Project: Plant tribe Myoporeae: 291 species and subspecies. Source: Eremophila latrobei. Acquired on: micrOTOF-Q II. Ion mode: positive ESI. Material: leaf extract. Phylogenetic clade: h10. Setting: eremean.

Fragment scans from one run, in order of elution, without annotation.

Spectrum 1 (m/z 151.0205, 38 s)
m/z|Int.
66.019|35
68.014|7
68.982|100
69.982|7
70.978|11
82.012|24
84.007|3
86.993|35
87.994|4
88.990|3
96.987|12
98.990|6
100.025|5
105.004|5
110.011|46
111.008|14
112.004|8
128.017|34
129.019|7
130.019|4
146.032|3

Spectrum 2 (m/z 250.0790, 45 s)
m/z|Int.
69.036|6
97.028|100
98.029|7
118.085|4
127.025|5
136.061|38
137.063|4
143.015|4
149.079|3
162.083|5
190.107|4

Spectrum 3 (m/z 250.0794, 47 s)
m/z|Int.
69.031|7
97.028|100
98.032|7
101.012|3
134.075|4
136.063|60
137.067|3
139.024|3
143.012|3
143.035|3
147.050|3
150.996|3
162.080|3
178.075|3
190.070|3

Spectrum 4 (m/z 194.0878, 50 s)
m/z|Int.
57.044|4
60.045|17
61.029|8
68.048|13
69.035|46
70.031|5
70.065|28
71.012|6
71.049|9
72.046|9
73.026|17
74.053|6
80.049|16
81.031|30
87.043|7
91.037|4
98.005|4
98.060|64
99.045|42
102.056|3
116.069|21
117.053|9
125.011|4
134.081|100
135.078|8
152.093|40
176.090|4

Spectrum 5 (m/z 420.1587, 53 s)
m/z|Int.
95.058|10
112.088|50
116.075|6
127.036|5
134.089|8
138.066|5
147.045|27
258.125|100
259.123|33
260.123|5
274.137|8

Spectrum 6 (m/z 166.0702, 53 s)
m/z|Int.
77.037|12
78.038|5
79.053|15
84.961|5
91.052|19
93.068|22
95.045|8
103.055|81
104.058|8
107.050|9
119.079|5
120.081|100
121.084|13
122.097|4
123.038|5
164.109|7

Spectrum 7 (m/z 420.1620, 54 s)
m/z|Int.
95.062|7
112.086|46
113.089|4
119.054|3
127.042|3
132.099|2
134.083|4
138.067|4
146.079|4
147.045|18
148.048|4
192.073|2
240.103|4
258.125|100
259.128|14
260.134|3
266.092|2
274.138|4

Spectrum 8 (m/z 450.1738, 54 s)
m/z|Int.
91.057|4
95.060|10
112.086|47
113.071|19
132.103|3
134.079|8
138.066|6
165.089|7
166.087|4
177.055|47
178.058|6
183.098|3
221.144|3
223.137|3
239.123|4
265.128|3
270.122|7
288.132|100
289.140|18
290.140|4
448.173|3

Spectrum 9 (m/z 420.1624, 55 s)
m/z|Int.
85.028|2
86.091|2
95.060|7
112.086|55
113.087|6
127.040|2
134.079|2
138.068|3
147.042|25
147.097|2
151.035|3
218.087|2
240.118|4
258.124|100
259.124|18
274.151|2
287.109|2
418.266|4

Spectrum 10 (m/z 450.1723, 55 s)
m/z|Int.
59.052|2
70.072|4
95.061|5
97.025|2
112.087|39
113.071|19
120.079|3
134.089|2
137.090|2
138.071|5
145.028|3
150.070|3
154.083|3
157.094|2
165.092|5
166.089|2
177.055|33
178.060|5
183.110|4
192.080|4
270.138|3
271.119|4
274.128|3
288.134|100
289.135|18

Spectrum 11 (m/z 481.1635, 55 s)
m/z|Int.
95.060|12
97.026|2
113.071|100
114.072|8
134.082|2
166.082|2
207.064|18
208.071|4
351.104|3
369.128|3

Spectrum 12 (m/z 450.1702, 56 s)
m/z|Int.
75.051|3
76.039|3
85.028|3
91.038|2
95.059|8
109.097|4
112.086|54
113.072|16
129.061|4
132.101|2
134.083|4
138.069|3
140.076|3
145.024|3
149.097|3
157.057|3
165.093|6
177.055|45
178.058|5
183.100|3
263.038|3
270.124|5
271.118|3
288.134|100
289.139|14
289.257|2
290.143|4
297.153|3

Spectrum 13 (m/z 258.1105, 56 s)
m/z|Int.
70.064|5
84.042|9
84.094|4
87.047|4
95.062|17
107.050|4
110.112|4
112.086|46
119.052|20
119.089|4
128.102|8
141.110|5
147.045|100
148.051|13
156.145|5
186.147|5
213.105|5

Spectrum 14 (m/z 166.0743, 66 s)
m/z|Int.
73.028|5
77.036|8
79.053|6
80.062|7
83.047|4
91.054|12
93.067|9
100.967|5
103.054|58
104.057|9
120.081|100
120.138|8
121.081|4
123.054|6

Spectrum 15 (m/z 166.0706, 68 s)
m/z|Int.
77.036|4
79.055|5
91.054|10
92.060|3
93.071|8
103.054|62
104.056|5
120.081|100
121.086|8
122.112|3

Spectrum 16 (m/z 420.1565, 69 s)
m/z|Int.
91.035|5
95.067|11
112.088|62
134.095|5
138.067|5
147.041|27
148.046|4
240.109|8
258.124|100
259.129|19

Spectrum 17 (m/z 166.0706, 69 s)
m/z|Int.
77.038|8
78.040|2
79.055|11
91.056|5
93.067|5
103.054|51
104.058|4
107.048|3
120.080|100
121.082|8

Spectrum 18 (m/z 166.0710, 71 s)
m/z|Int.
77.037|8
79.053|10
91.057|6
93.070|8
103.054|70
104.057|7
105.041|3
107.046|7
120.080|100
121.085|15

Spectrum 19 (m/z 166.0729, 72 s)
m/z|Int.
77.038|5
79.055|3
91.053|6
93.066|5
103.053|55
104.058|4
105.043|2
105.098|3
107.049|5
107.069|4
120.081|100
120.138|4
121.084|11

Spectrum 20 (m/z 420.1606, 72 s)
m/z|Int.
95.061|8
112.088|56
134.085|7
138.064|7
147.046|22
148.037|5
240.115|9
258.120|100
259.126|19
270.138|5

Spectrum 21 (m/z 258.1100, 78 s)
m/z|Int.
91.052|5
95.056|11
112.086|17
119.049|21
147.044|100
147.095|6
148.045|8
149.043|5

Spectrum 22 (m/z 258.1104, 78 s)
m/z|Int.
82.034|8
91.059|7
93.070|5
95.059|15
112.088|33
119.046|17
147.043|100
148.052|8

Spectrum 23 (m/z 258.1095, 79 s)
m/z|Int.
91.054|7
95.059|15
99.049|5
107.053|6
112.086|33
113.085|5
119.050|15
147.043|100
148.047|18
177.037|6
213.057|5

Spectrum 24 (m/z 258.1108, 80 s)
m/z|Int.
84.089|5
91.052|6
95.059|19
112.087|35
119.049|14
147.043|100
148.044|6

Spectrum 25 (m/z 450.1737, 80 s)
m/z|Int.
59.059|5
95.068|6
112.086|41
177.053|25
178.060|5
274.179|5
288.130|100
289.136|20
290.146|7

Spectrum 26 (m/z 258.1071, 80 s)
m/z|Int.
83.060|5
84.082|5
85.025|4
91.055|9
95.012|5
95.059|27
112.087|25
119.049|29
120.053|6
147.044|100
148.045|12

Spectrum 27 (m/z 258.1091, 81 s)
m/z|Int.
83.012|3
83.067|4
91.055|7
95.061|25
98.987|3
112.086|16
119.049|10
121.025|3
121.058|3
147.045|100
148.047|9
153.048|3
172.115|3
193.118|3

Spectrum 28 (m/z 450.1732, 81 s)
m/z|Int.
109.097|4
112.087|43
113.090|5
138.083|5
145.043|4
149.094|4
177.054|39
178.056|5
213.047|5
270.115|6
288.136|100
289.140|23

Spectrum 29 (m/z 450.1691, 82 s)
m/z|Int.
95.063|5
112.087|36
113.069|5
138.067|8
177.054|41
178.060|4
206.086|4
270.133|4
272.143|4
274.141|6
288.135|100
289.139|22
330.146|5
450.175|10

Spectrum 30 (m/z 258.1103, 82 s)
m/z|Int.
91.050|4
95.060|19
112.086|26
119.048|18
138.066|3
147.044|100
148.046|7

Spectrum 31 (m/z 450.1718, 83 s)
m/z|Int.
95.058|9
112.086|54
116.074|4
134.085|4
138.066|5
145.040|4
149.098|4
177.055|40
178.079|6
188.939|4
270.123|5
270.199|4
288.133|100
288.219|5
289.137|34
289.194|6
403.246|4

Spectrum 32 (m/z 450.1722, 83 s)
m/z|Int.
85.031|3
95.062|8
112.088|40
113.088|3
138.071|4
149.108|3
177.054|36
178.059|4
179.065|3
274.225|4
288.132|100
289.136|20
289.187|5

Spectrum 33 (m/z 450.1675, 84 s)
m/z|Int.
95.063|8
112.087|57
113.089|4
138.063|8
163.129|4
177.054|45
177.114|6
179.051|6
216.141|4
270.126|5
274.142|7
288.133|100
288.228|4
289.138|19
289.268|4
450.174|15

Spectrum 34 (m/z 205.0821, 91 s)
m/z|Int.
91.057|7
115.052|12
116.064|5
117.058|9
118.064|100
119.067|12
120.078|5
130.066|10
132.080|34
133.087|6
142.064|13
143.073|31
144.080|35
145.093|6
146.061|94
147.066|6
159.093|19
170.066|10
188.084|8

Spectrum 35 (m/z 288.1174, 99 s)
m/z|Int.
71.054|6
95.060|14
99.048|6
112.085|28
117.033|10
145.031|38
177.056|100
177.099|9
178.060|6

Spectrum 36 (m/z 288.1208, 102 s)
m/z|Int.
89.041|5
95.056|9
112.090|12
117.031|16
145.030|27
149.063|7
177.052|100
178.055|11

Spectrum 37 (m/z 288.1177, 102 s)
m/z|Int.
95.059|12
96.061|5
112.088|21
117.030|10
145.031|24
177.055|100
178.061|10

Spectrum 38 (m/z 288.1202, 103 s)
m/z|Int.
95.059|6
112.087|17
117.031|8
145.029|34
146.037|6
149.069|5
177.055|100
178.057|12
181.078|4
191.063|4
216.157|5

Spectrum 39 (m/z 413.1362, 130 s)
m/z|Int.
93.080|7
109.103|7
127.046|6
147.076|18
165.078|5
171.085|8
175.042|15
189.091|7
207.065|100
208.072|8
367.095|6

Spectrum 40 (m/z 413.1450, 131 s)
m/z|Int.
69.062|6
81.031|5
87.053|11
109.098|7
147.040|6
147.083|12
165.088|6
175.041|16
189.103|10
201.104|5
207.066|100
208.073|10
252.124|6
308.141|5

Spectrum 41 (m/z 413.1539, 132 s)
m/z|Int.
87.055|8
109.102|6
119.047|7
147.081|6
150.067|5
175.038|23
206.068|5
207.066|100
208.066|15

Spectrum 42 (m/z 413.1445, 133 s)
m/z|Int.
87.054|8
141.068|6
147.053|7
165.086|9
175.041|17
207.064|100
208.067|15
208.117|6
267.095|9

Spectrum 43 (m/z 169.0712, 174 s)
m/z|Int.
65.038|36
67.054|82
68.994|7
77.041|7
79.053|37
81.031|9
81.068|41
81.102|9
82.038|5
82.073|5
83.049|69
84.055|5
91.055|8
92.088|6
93.034|16
95.085|28
97.029|6
105.065|27
109.066|11
111.044|100
112.048|8
123.079|7
126.022|4
133.062|5

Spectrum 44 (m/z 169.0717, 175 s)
m/z|Int.
65.040|29
67.054|60
68.056|4
71.051|3
77.036|4
79.055|29
81.036|6
81.070|30
82.069|3
83.049|46
84.055|4
91.057|12
93.033|4
93.071|4
95.087|16
98.034|3
103.051|6
105.069|16
107.044|3
109.063|6
111.006|5
111.044|100
112.049|3
123.080|10
151.073|3

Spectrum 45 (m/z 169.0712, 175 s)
m/z|Int.
65.038|30
65.076|2
67.055|65
68.057|5
71.049|7
77.036|7
79.053|28
81.033|6
81.069|35
82.071|4
83.049|58
84.055|2
86.066|2
91.057|4
93.033|21
93.067|8
95.053|5
95.086|33
103.055|5
104.053|4
105.070|14
109.069|8
111.013|3
111.045|100
112.048|10
123.081|11
141.059|2

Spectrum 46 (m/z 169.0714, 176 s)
m/z|Int.
65.039|30
67.054|80
68.060|3
68.998|6
71.049|5
77.037|11
78.043|4
79.054|28
81.037|3
81.069|46
82.077|3
83.049|57
84.052|4
85.063|3
91.053|11
93.034|19
93.072|6
95.086|19
98.035|3
105.069|16
106.073|3
107.052|3
109.065|6
111.044|100
112.050|7
123.083|14
126.030|3
127.074|3

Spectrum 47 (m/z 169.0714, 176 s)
m/z|Int.
65.038|36
67.054|72
68.056|4
68.997|4
71.051|6
77.040|8
79.054|32
80.058|4
81.036|3
81.070|39
82.071|5
83.049|59
84.051|5
85.063|5
91.053|8
93.034|19
93.070|5
95.048|3
95.085|26
96.090|6
103.055|5
105.073|14
109.062|12
111.009|4
111.045|100
112.046|10
123.079|5
133.065|2

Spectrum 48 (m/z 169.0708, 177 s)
m/z|Int.
55.014|2
65.037|25
67.054|57
68.056|5
69.002|3
71.049|8
77.038|7
79.054|23
80.060|4
81.034|4
81.071|27
82.073|3
83.049|55
84.054|2
85.066|2
91.055|4
93.034|14
93.068|7
95.047|3
95.086|19
98.035|4
98.060|2
103.054|5
105.070|14
109.062|9
111.044|100
112.047|8
123.078|7

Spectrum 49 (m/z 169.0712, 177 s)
m/z|Int.
65.038|26
67.054|66
68.057|5
71.047|6
77.038|5
79.054|22
81.037|2
81.069|39
82.074|2
83.048|47
84.050|2
85.063|2
91.054|8
92.060|2
93.033|14
93.068|7
95.049|4
95.087|19
96.089|3
98.041|3
103.052|3
105.069|13
109.064|9
111.006|3
111.044|100
112.056|4
123.082|5

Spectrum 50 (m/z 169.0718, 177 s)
m/z|Int.
65.038|24
66.041|2
67.054|64
68.998|2
71.049|5
77.039|6
79.054|24
81.069|42
83.049|58
84.053|3
85.067|3
91.055|9
93.034|18
93.070|6
95.049|5
95.085|21
103.052|4
105.070|16
109.066|4
111.044|100
112.047|7
123.081|6

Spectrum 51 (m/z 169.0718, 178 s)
m/z|Int.
65.039|32
66.042|5
67.054|82
68.059|4
71.049|5
77.038|10
79.054|31
81.031|4
81.069|39
81.102|2
82.072|4
83.049|62
84.054|2
91.055|7
92.060|3
93.035|18
93.069|7
94.037|3
95.050|2
95.085|26
98.042|3
105.071|22
106.072|3
109.063|11
111.005|3
111.045|100
112.046|7
123.081|11
